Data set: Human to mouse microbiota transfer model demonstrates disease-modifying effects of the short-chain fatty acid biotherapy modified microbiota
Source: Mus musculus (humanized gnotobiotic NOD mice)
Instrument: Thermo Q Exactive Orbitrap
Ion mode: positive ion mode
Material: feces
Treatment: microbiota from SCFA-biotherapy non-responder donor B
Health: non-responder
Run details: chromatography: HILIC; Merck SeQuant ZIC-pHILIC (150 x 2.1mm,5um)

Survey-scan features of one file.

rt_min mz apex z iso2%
4.66 292.213 1.4e6 - -
4.66 534.296 1.2e6 - -
4.67 436.270 3.7e6 1 -
4.67 446.275 2.5e6 - -
4.67 332.219 2.4e6 - -
4.67 332.182 2.3e6 - -
4.67 450.297 2.1e6 - -
4.67 545.293 2.1e6 - -
4.67 547.311 1.9e6 - -
4.67 349.259 1.5e6 - -
4.67 423.275 1.3e6 - -
4.67 329.232 1.3e6 - -
4.67 325.201 1.3e6 - -
4.67 504.293 1.3e6 - -
4.67 433.268 1.2e6 - -
4.67 573.323 1.2e6 - -
4.67 293.150 1.1e6 - -
4.67 343.211 1.1e6 - -
4.67 635.339 1.1e6 - -
4.67 334.179 1.1e6 - -
4.69 405.218 5.6e6 1 -
4.69 541.267 4.2e6 - -
4.69 434.257 3.7e6 1 -
4.69 542.272 3.4e6 - -
4.69 466.292 3.0e6 - -
4.69 543.276 2.2e6 - -
4.69 458.275 2.1e6 - -
4.69 412.241 2.1e6 - -
4.69 327.217 2.0e6 - -
4.69 404.210 1.9e6 - -
4.69 607.314 1.8e6 - -
4.69 277.129 1.7e6 - -
4.69 484.302 1.6e6 - -
4.69 609.328 1.6e6 - -
4.69 402.250 1.6e6 - -
4.69 342.203 1.5e6 - -
4.69 373.244 1.5e6 - -
4.69 849.435 1.5e6 1 -
4.69 369.227 1.3e6 - -
4.69 426.198 1.3e6 - -
4.69 239.165 1.3e6 - -
4.69 565.300 1.3e6 - -
4.69 539.345 1.2e6 - -
4.69 755.898 1.2e6 2 -
4.69 408.240 1.2e6 - -
4.69 555.343 1.1e6 - -
4.70 549.293 5.5e6 - -
4.70 496.305 1.4e6 - -
4.70 672.382 1.3e6 - -
4.72 347.244 2.4e6 - -
4.72 987.486 1.5e6 2 -
4.72 877.452 1.1e6 - -
4.75 423.363 1.4e6 - -
4.75 375.330 1.3e6 - -
4.75 835.894 1.1e6 2 -
4.75 634.541 1.1e6 - -
4.76 357.300 2.8e6 1 -
4.76 442.377 2.1e6 - -
4.76 339.290 1.3e6 - -
4.76 734.575 1.1e6 - -
4.81 374.328 4.6e6 - -
4.81 264.241 1.6e6 - -
4.82 377.267 2.6e6 - -
4.84 357.280 3.3e6 - -
4.84 534.330 2.4e6 - -
4.84 330.239 1.6e6 - -
4.85 441.373 4.9e6 - -
4.85 439.358 4.0e6 1 -
4.87 279.171 5.9e6 1 -
4.87 457.368 4.3e6 1 -
4.87 310.275 1.5e6 - -
4.87 586.343 1.4e6 - -
4.87 487.342 1.3e6 - -
4.87 230.139 1.2e6 - -
4.87 427.356 1.1e6 - -
4.87 395.238 1.1e6 - -
4.87 342.239 1.1e6 - -
4.88 477.272 2.4e6 - -
4.88 429.269 1.2e6 - -
4.88 431.280 1.2e6 - -
4.88 376.224 1.1e6 - -
4.90 424.307 5.8e6 1 -
4.90 373.276 3.2e6 - -
4.90 341.171 2.4e6 - -
4.90 374.244 2.1e6 - -
4.90 417.203 1.9e6 - -
4.90 232.097 1.6e6 - -
4.90 407.279 1.5e6 - -
4.90 350.208 1.2e6 - -
4.90 478.269 1.2e6 - -
4.90 420.166 1.1e6 - -
4.92 350.173 3.0e6 - -
4.92 355.264 2.5e6 - -
4.92 436.270 2.4e6 - -
4.92 585.294 2.0e6 - -
4.92 364.188 1.7e6 - -
4.92 318.183 1.4e6 - -
4.92 194.118 1.4e6 - -
4.92 424.208 1.2e6 - -
4.92 817.585 1.2e6 - -
4.93 393.228 2.2e6 - -
4.93 446.276 1.9e6 - -
4.93 444.260 1.6e6 - -
4.93 407.239 1.4e6 - -
4.93 349.259 1.4e6 - -
4.93 86.097 1.1e6 - -
4.93 418.281 1.1e6 - -
4.95 265.155 5.5e6 - -
4.95 309.207 4.6e6 1 -
4.95 541.267 4.1e6 - -
4.95 587.333 2.7e6 1 -
4.95 415.220 2.4e6 - -
4.95 402.286 2.3e6 - -
4.95 328.223 2.2e6 - -
4.95 316.225 2.2e6 - -
4.95 373.199 1.8e6 - -
4.95 251.165 1.6e6 - -
4.95 407.183 1.6e6 - -
4.95 338.173 1.6e6 - -
4.95 289.178 1.6e6 - -
4.95 458.275 1.5e6 - -
4.95 244.202 1.4e6 - -
4.95 346.234 1.3e6 - -
4.95 409.221 1.3e6 - -
4.95 376.187 1.2e6 - -
4.95 324.192 1.2e6 - -
4.95 366.203 1.2e6 - -
4.95 534.293 1.2e6 - -
4.95 285.182 1.1e6 - -
4.95 635.341 1.1e6 - -
4.95 241.144 1.1e6 - -
4.96 263.142 5.5e6 - -
4.96 542.271 5.2e6 1 -
4.96 332.219 4.7e6 - -
4.96 347.244 2.9e6 - -
4.96 291.196 2.7e6 - -
4.96 364.270 2.5e6 - -
4.96 605.340 2.4e6 - -
4.96 342.203 2.4e6 - -
4.96 456.284 2.4e6 - -
4.96 433.267 2.4e6 - -
4.96 271.167 2.3e6 - -
4.96 484.304 2.2e6 - -
4.96 333.157 2.1e6 - -
4.96 434.257 2.0e6 - -
4.96 378.249 2.0e6 - -
4.96 227.128 1.9e6 - -
4.96 292.213 1.8e6 - -
4.96 496.305 1.8e6 - -
4.96 362.171 1.8e6 - -
4.96 345.228 1.7e6 - -
4.96 522.247 1.6e6 - -
4.96 488.264 1.5e6 - -
4.96 319.167 1.5e6 - -
4.96 403.255 1.4e6 - -
4.96 1014.514 1.3e6 - -
4.96 471.224 1.3e6 - -
4.96 672.381 1.3e6 - -
4.96 329.171 1.2e6 - -
4.96 380.218 1.2e6 - -
4.96 491.248 1.1e6 - -
4.96 409.197 1.1e6 - -
4.96 328.188 1.1e6 - -
4.98 302.209 4.5e6 1 -
4.98 362.219 3.5e6 - -
4.98 425.239 2.7e6 - -
4.98 336.193 2.5e6 - -
4.98 327.217 1.9e6 - -
4.98 245.139 1.9e6 - -
4.98 340.188 1.8e6 - -
4.98 452.240 1.7e6 - -
4.98 444.213 1.6e6 - -
4.98 307.191 1.5e6 - -
4.98 573.323 1.4e6 - -
4.98 665.826 1.1e6 - -
4.98 406.198 1.1e6 - -
4.98 354.203 1.1e6 - -
4.99 332.183 5.1e6 1 40
4.99 359.229 4.7e6 1 -
4.99 344.183 3.8e6 - -
4.99 467.252 2.7e6 1 -
4.99 369.166 2.0e6 - -
4.99 423.179 1.7e6 - -
4.99 275.161 1.6e6 - -
4.99 343.211 1.4e6 - -
4.99 520.278 1.4e6 - -
4.99 453.238 1.4e6 - -
4.99 381.165 1.3e6 - -
4.99 347.161 1.3e6 - -
4.99 325.176 1.3e6 - -
4.99 445.264 1.2e6 - -
4.99 266.159 1.2e6 - -
4.99 914.482 1.1e6 - -
4.99 380.265 1.1e6 - -
5.01 358.198 4.0e6 - -
5.01 395.182 3.6e6 - -
5.01 355.187 3.5e6 - -
5.01 389.203 2.1e6 - -
5.01 448.229 1.6e6 - -
5.01 389.171 1.6e6 - -
5.01 479.250 1.4e6 - -
5.01 442.167 1.3e6 - -
5.01 836.399 1.3e6 - -
5.01 437.193 1.2e6 - -
5.02 479.214 4.6e6 - -
5.02 318.203 2.5e6 - -
5.02 326.174 2.2e6 - -
5.02 204.124 2.1e6 - -
5.02 222.113 1.8e6 - -
5.02 337.177 1.5e6 - -
5.02 518.261 1.2e6 - -
5.02 838.390 1.1e6 - -
5.04 319.142 1.9e6 - -
5.04 380.172 1.1e6 - -
5.05 442.316 1.1e6 - -
5.07 450.176 4.6e6 - -
5.07 257.150 2.2e6 - -
5.07 345.145 1.2e6 - -
5.07 362.194 1.1e6 - -
5.08 323.160 2.6e6 - -
5.08 249.127 2.3e6 - -
5.08 269.150 2.3e6 - -
5.08 318.167 2.2e6 - -
5.08 432.166 2.0e6 - -
5.08 395.300 1.3e6 - -
5.08 397.208 1.3e6 - -
5.08 421.209 1.2e6 - -
5.08 375.189 1.2e6 - -
5.08 332.151 1.1e6 - -
5.08 435.181 1.1e6 - -
5.10 506.280 3.6e6 - -
5.10 209.118 1.6e6 - -
5.10 429.373 1.3e6 - -
5.10 413.378 1.2e6 - -
5.11 309.158 1.9e6 - -
5.11 310.275 1.7e6 - -
5.11 320.163 1.4e6 - -
5.11 365.171 1.2e6 - -
5.11 368.171 1.2e6 - -
5.11 305.150 1.2e6 - -
5.11 411.362 1.2e6 - -
5.11 247.154 1.1e6 - -
5.13 377.267 3.6e6 - -
5.13 288.193 1.9e6 - -
5.13 339.290 1.3e6 - -
5.13 443.217 1.2e6 - -
5.14 337.274 6.0e6 - -
5.14 356.288 5.6e6 - -
5.14 374.327 4.1e6 1 -
5.14 357.301 2.7e6 - -
5.14 281.150 2.5e6 - -
5.14 335.161 2.3e6 - -
5.14 296.162 1.3e6 - -
5.16 441.204 5.1e6 - -
5.16 371.299 1.2e6 - -
5.16 315.253 1.1e6 - -
5.16 330.118 1.1e6 - -
5.17 297.182 2.0e6 - -
5.17 520.339 1.2e6 - -
5.19 269.175 3.2e6 - -
5.19 311.160 2.4e6 - -
5.19 353.172 1.9e6 - -
5.20 288.290 3.0e6 - -
5.20 377.171 2.4e6 - -
5.20 274.108 1.3e6 - -
5.20 167.107 1.1e6 - -
5.22 256.264 2.1e6 - -
5.22 367.151 1.5e6 - -
5.22 394.197 1.3e6 - -
5.22 434.182 1.3e6 - -
5.22 379.152 1.2e6 - -
5.22 358.303 1.2e6 - -
5.22 361.214 1.1e6 - -
5.22 506.384 1.1e6 - -
5.23 210.113 3.5e6 - -
5.23 261.145 2.2e6 - -
5.23 243.134 2.2e6 - -
5.23 658.199 2.1e6 - -
5.23 339.124 1.4e6 - -
5.25 295.166 4.4e6 - -
5.25 240.069 3.0e6 - -
5.25 345.213 1.9e6 - -
5.25 381.117 1.8e6 - -
5.25 242.114 1.6e6 - -
5.25 376.139 1.2e6 - -
5.25 246.124 1.2e6 - -
5.25 430.242 1.2e6 - -
5.26 350.123 2.7e6 - -
5.26 409.165 2.2e6 - -
5.26 284.295 2.1e6 - -
5.26 338.278 1.7e6 - -
5.26 359.182 1.6e6 - -
5.26 283.129 1.4e6 - -
5.26 188.129 1.4e6 - -
5.26 402.211 1.4e6 - -
5.26 420.166 1.3e6 - -
5.26 436.161 1.2e6 - -
5.26 133.101 1.2e6 - -
5.26 378.270 1.2e6 - -
5.28 239.139 3.1e6 - -
5.28 327.155 1.9e6 - -
5.28 171.066 1.7e6 - -
5.28 339.156 1.7e6 - -
5.28 208.097 1.6e6 - -
5.28 300.157 1.4e6 - -
5.28 427.356 1.1e6 - -
5.29 468.187 1.2e6 - -
5.29 407.183 1.1e6 - -
5.29 306.098 1.1e6 - -
5.31 217.108 1.3e6 - -
5.31 274.177 1.2e6 - -
5.32 273.182 3.4e6 - -
5.32 459.381 1.9e6 - -
5.32 228.087 1.8e6 - -
5.32 263.103 1.8e6 - -
5.32 304.188 1.4e6 - -
5.32 264.087 1.1e6 - -
5.32 170.118 1.1e6 - -
5.34 273.124 1.3e6 - -
5.34 331.198 1.2e6 - -
5.34 333.145 1.1e6 - -
5.35 235.170 2.0e6 - -
5.35 206.103 1.1e6 - -
5.37 283.166 1.3e6 - -
5.37 214.119 1.3e6 - -
5.38 121.065 4.5e6 - -
5.38 190.108 2.8e6 - -
5.38 300.290 1.5e6 - -
5.38 236.113 1.3e6 - -
5.38 253.144 1.2e6 - -
5.40 306.192 1.2e6 - -
5.41 193.123 3.4e6 - -
5.41 253.180 2.6e6 - -
5.41 440.361 2.5e6 - -
5.41 504.370 1.1e6 - -
5.45 473.363 4.7e6 - -
5.45 423.363 2.5e6 - -
5.45 490.391 1.3e6 - -
5.46 471.348 2.8e6 1 -
5.46 246.170 2.6e6 - -
5.49 455.353 5.3e6 - -
5.49 271.112 2.0e6 - -
5.51 489.357 1.2e6 - -
5.51 316.154 1.1e6 - -
5.52 138.092 2.4e6 - -
5.52 325.176 1.2e6 - -
5.55 409.215 1.1e6 - -
5.57 475.378 1.2e6 - -
5.60 492.376 1.2e6 - -
5.61 474.366 1.7e6 - -
5.63 411.194 3.2e6 1 -
5.63 508.401 1.8e6 - -
5.63 437.342 1.5e6 - -
5.63 415.222 1.3e6 - -
5.63 413.206 1.1e6 - -
5.64 385.213 2.1e6 - -
5.64 456.356 2.1e6 - -
5.64 262.165 1.5e6 - -
5.64 421.346 1.2e6 - -
5.69 171.113 2.6e6 - -
5.70 172.134 1.2e6 - -
5.72 427.325 2.6e6 - -
5.72 265.155 2.3e6 - -
5.72 363.156 1.5e6 - -
5.75 240.124 3.5e6 - -
5.75 337.140 1.5e6 - -
5.76 431.218 4.0e6 - -
5.76 491.373 2.8e6 - -
5.76 334.128 2.0e6 - -
5.76 378.155 1.6e6 - -
5.76 389.171 1.3e6 - -
5.76 181.050 1.3e6 - -
5.76 305.150 1.2e6 - -
5.79 308.149 2.1e6 - -
5.79 325.154 2.0e6 - -
5.79 332.182 1.9e6 - -
5.79 276.145 1.4e6 - -
5.79 379.102 1.3e6 - -
5.79 262.107 1.2e6 - -
5.79 273.124 1.2e6 - -
5.79 369.167 1.1e6 - -
5.81 280.118 3.2e6 - -
5.81 208.097 2.2e6 - -
5.81 320.113 2.2e6 - -
5.81 222.077 2.0e6 - -
5.81 384.165 1.4e6 - -
5.81 246.123 1.2e6 - -
5.82 144.102 2.5e6 - -
5.82 224.092 2.1e6 - -
5.82 216.124 1.9e6 - -
5.82 348.144 1.8e6 - -
5.82 324.108 1.3e6 - -
5.82 250.108 1.3e6 - -
5.82 301.071 1.2e6 - -
5.82 111.044 1.1e6 - -
5.84 255.087 5.5e6 - -
5.84 241.071 4.5e6 - -
5.84 338.122 3.5e6 - -
5.84 240.069 3.1e6 - -
5.84 265.098 3.0e6 - -
